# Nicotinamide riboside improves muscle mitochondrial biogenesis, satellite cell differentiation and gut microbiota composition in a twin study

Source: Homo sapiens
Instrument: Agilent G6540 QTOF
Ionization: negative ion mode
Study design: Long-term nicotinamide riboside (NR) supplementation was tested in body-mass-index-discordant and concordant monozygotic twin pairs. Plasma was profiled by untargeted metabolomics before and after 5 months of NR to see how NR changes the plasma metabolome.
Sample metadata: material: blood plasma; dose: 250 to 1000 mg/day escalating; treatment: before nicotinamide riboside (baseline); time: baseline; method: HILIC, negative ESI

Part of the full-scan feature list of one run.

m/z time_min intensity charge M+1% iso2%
572.998 4.55 8.2e2 - - -
1234.779 4.57 7.6e2 - - -
1404.747 4.60 9.2e2 - - -
962.824 4.64 9.5e2 - - -
1472.733 4.66 9.2e2 - - -
894.844 4.67 9.3e2 - - -
318.984 4.68 9.2e2 - - -
758.866 4.68 8.0e2 - - -
1336.762 4.69 9.4e2 - - -
458.993 4.71 9.2e2 - - -
440.998 4.71 8.3e2 - - -
590.989 4.72 8.9e2 - - -
623.000 4.74 8.9e2 - - -
502.999 4.74 8.2e2 - - -
488.993 4.74 7.6e2 - - -
426.985 4.75 8.3e2 - - -
424.993 4.75 8.2e2 - - -
306.998 4.77 9.1e2 - - -
572.994 4.77 8.5e2 - - -
318.988 4.78 1.0e3 - - -
314.988 4.78 9.0e2 - - -
515.008 4.78 7.8e2 - - -
730.999 4.78 7.8e2 - - -
570.996 4.78 7.7e2 - - -
578.870 4.79 8.2e2 - - -
342.988 4.79 7.9e2 - - -
705.003 4.79 7.9e2 - - -
324.992 4.80 8.2e2 - - -
186.104 4.80 7.5e2 - - -
843.010 4.80 7.5e2 - - -
341.003 4.81 8.9e2 - - -
386.986 4.81 8.6e2 - - -
646.855 4.81 7.5e2 - - -
440.999 4.82 1.0e3 - - -
394.985 4.82 8.3e2 - - -
280.984 4.82 8.0e2 - - -
408.991 4.83 9.3e2 - - -
510.999 4.83 8.2e2 - - -
578.867 4.84 9.9e2 - - -
300.992 4.85 9.4e2 - - -
268.986 4.87 1.1e3 - - -
554.997 4.87 8.5e2 - - -
464.996 4.87 8.3e2 - - -
579.004 4.87 7.9e2 - - -
482.995 4.87 7.8e2 - - -
434.994 4.87 7.6e2 - - -
490.995 4.88 1.1e3 - - -
370.998 4.88 9.4e2 - - -
226.995 4.88 8.6e2 - - -
564.995 4.89 7.6e2 - - -
485.003 4.89 7.6e2 - - -
302.994 4.91 1.0e3 - - -
598.994 4.91 9.4e2 - - -
412.996 4.91 8.1e2 - - -
444.986 4.91 8.0e2 - - -
604.999 4.91 7.6e2 - - -
324.989 4.92 1.1e3 - - -
576.996 4.92 8.1e2 - - -
297.000 4.92 7.5e2 - - -
235.008 4.93 9.6e2 - - -
490.999 4.93 9.0e2 - - -
514.994 4.94 8.5e2 - - -
508.992 4.94 8.1e2 - - -
338.991 4.95 1.0e3 - - -
637.006 4.95 8.1e2 - - -
342.984 4.96 8.3e2 - - -
408.995 4.97 1.2e3 - - -
420.994 4.97 8.7e2 - - -
452.996 4.97 8.1e2 - - -
455.002 4.97 8.1e2 - - -
484.992 4.98 8.5e2 - - -
553.000 4.99 8.9e2 - - -
707.005 4.99 8.6e2 - - -
448.994 4.99 8.1e2 - - -
450.997 5.00 1.0e3 - - -
376.992 5.00 9.4e2 - - -
312.992 5.00 8.7e2 - - -
454.996 5.00 8.1e2 - - -
346.992 5.00 8.0e2 - - -
638.995 5.00 8.0e2 - - -
656.999 5.00 7.5e2 1 53 -
308.998 5.01 9.7e2 - - -
394.982 5.01 9.5e2 - - -
418.997 5.01 9.3e2 - - -
396.990 5.01 9.2e2 - - -
316.948 5.01 9.1e2 - - -
304.985 5.01 8.3e2 - - -
292.987 5.01 8.2e2 - - -
515.002 5.01 8.2e2 - - -
402.999 5.01 7.9e2 - - -
554.999 5.01 7.9e2 - - -
336.990 5.01 7.7e2 - - -
376.987 5.02 1.1e3 - - -
664.998 5.02 9.4e2 - - -
568.996 5.02 8.7e2 - - -
500.997 5.02 8.2e2 - - -
348.992 5.02 8.0e2 - - -
747.000 5.02 7.6e2 - - -
619.003 5.02 7.6e2 - - -
729.002 5.02 7.5e2 - - -
658.999 5.03 8.5e2 - - -
538.994 5.03 8.2e2 - - -
274.993 5.03 7.8e2 - - -
373.001 5.04 8.3e2 - - -
587.002 5.04 7.7e2 - - -
456.993 5.05 9.6e2 - - -
662.999 5.05 8.6e2 - - -
170.944 5.05 8.6e2 - - -
426.986 5.05 8.4e2 - - -
560.998 5.06 9.3e2 - - -
318.985 5.06 9.1e2 - - -
616.997 5.06 8.2e2 - - -
624.996 5.07 7.5e2 - - -
378.999 5.09 8.6e2 - - -
516.995 5.10 9.7e2 - - -
406.993 5.10 9.3e2 - - -
601.003 5.10 7.6e2 - - -
302.990 5.11 8.4e2 - - -
322.991 5.11 8.1e2 - - -
256.989 5.12 1.0e3 - - -
586.999 5.12 7.6e2 - - -
374.989 5.15 8.6e2 - - -
720.997 5.15 8.1e2 - - -
350.990 5.16 1.1e3 - - -
470.995 5.16 9.4e2 - - -
370.995 5.16 8.9e2 - - -
332.997 5.16 8.4e2 - - -
550.994 5.16 7.7e2 - - -
448.990 5.16 7.6e2 - - -
605.002 5.17 9.5e2 - - -
532.999 5.17 8.8e2 - - -
466.995 5.17 7.8e2 - - -
384.990 5.17 7.5e2 - - -
608.997 5.18 9.4e2 - - -
306.999 5.18 9.1e2 - - -
316.987 5.18 8.7e2 - - -
488.995 5.18 8.1e2 - - -
584.996 5.18 7.5e2 - - -
448.998 5.19 9.7e2 - - -
644.998 5.19 8.7e2 - - -
430.997 5.19 8.1e2 - - -
484.997 5.20 9.9e2 - - -
555.002 5.20 9.3e2 - - -
320.998 5.20 8.1e2 - - -
797.008 5.20 7.7e2 - - -
607.004 5.21 1.1e3 - - -
673.002 5.21 9.6e2 - - -
368.992 5.21 9.1e2 - - -
615.000 5.21 9.0e2 - - -
250.991 5.21 8.5e2 - - -
278.990 5.21 8.3e2 - - -
580.997 5.21 7.9e2 - - -
420.998 5.21 7.6e2 - - -
526.991 5.21 7.6e2 - - -
291.004 5.21 7.5e2 - - -
262.994 5.22 1.0e3 - - -
268.989 5.22 8.7e2 - - -
694.987 5.22 7.5e2 - - -
676.991 5.23 8.3e2 - - -
588.992 5.23 8.2e2 - - -
412.988 5.23 8.1e2 - - -
348.992 5.24 1.1e3 - - -
473.001 5.24 1.0e3 - - -
446.996 5.24 9.3e2 - - -
424.987 5.24 9.1e2 - - -
414.999 5.24 7.8e2 - - -
778.994 5.24 7.5e2 - - -
490.991 5.25 9.3e2 - - -
597.000 5.25 8.6e2 - - -
572.997 5.25 8.6e2 - - -
248.054 5.25 8.5e2 - - -
679.006 5.25 8.1e2 - - -
727.000 5.25 7.7e2 - - -
426.993 5.25 7.6e2 - - -
612.999 5.25 7.6e2 - - -
740.996 5.25 7.5e2 - - -
927.011 5.25 7.5e2 - - -
450.990 5.26 1.0e3 - - -
390.995 5.26 1.0e3 - - -
94.995 5.26 9.8e2 - - -
388.999 5.26 9.3e2 - - -
534.998 5.26 9.0e2 - - -
486.990 5.26 8.7e2 - - -
568.991 5.26 8.3e2 - - -
416.999 5.26 8.1e2 - - -
683.008 5.26 7.8e2 - - -
228.992 5.26 7.8e2 - - -
300.992 5.27 9.9e2 - - -
530.998 5.27 9.2e2 - - -
442.998 5.27 9.1e2 - - -
567.000 5.27 8.8e2 - - -
354.993 5.27 8.5e2 - - -
455.000 5.27 8.4e2 - - -
713.000 5.27 8.4e2 - - -
542.998 5.27 8.4e2 - - -
654.998 5.27 8.2e2 - - -
434.993 5.27 7.8e2 - - -
608.990 5.28 1.0e3 - - -
314.990 5.28 9.5e2 - - -
400.992 5.28 9.4e2 - - -
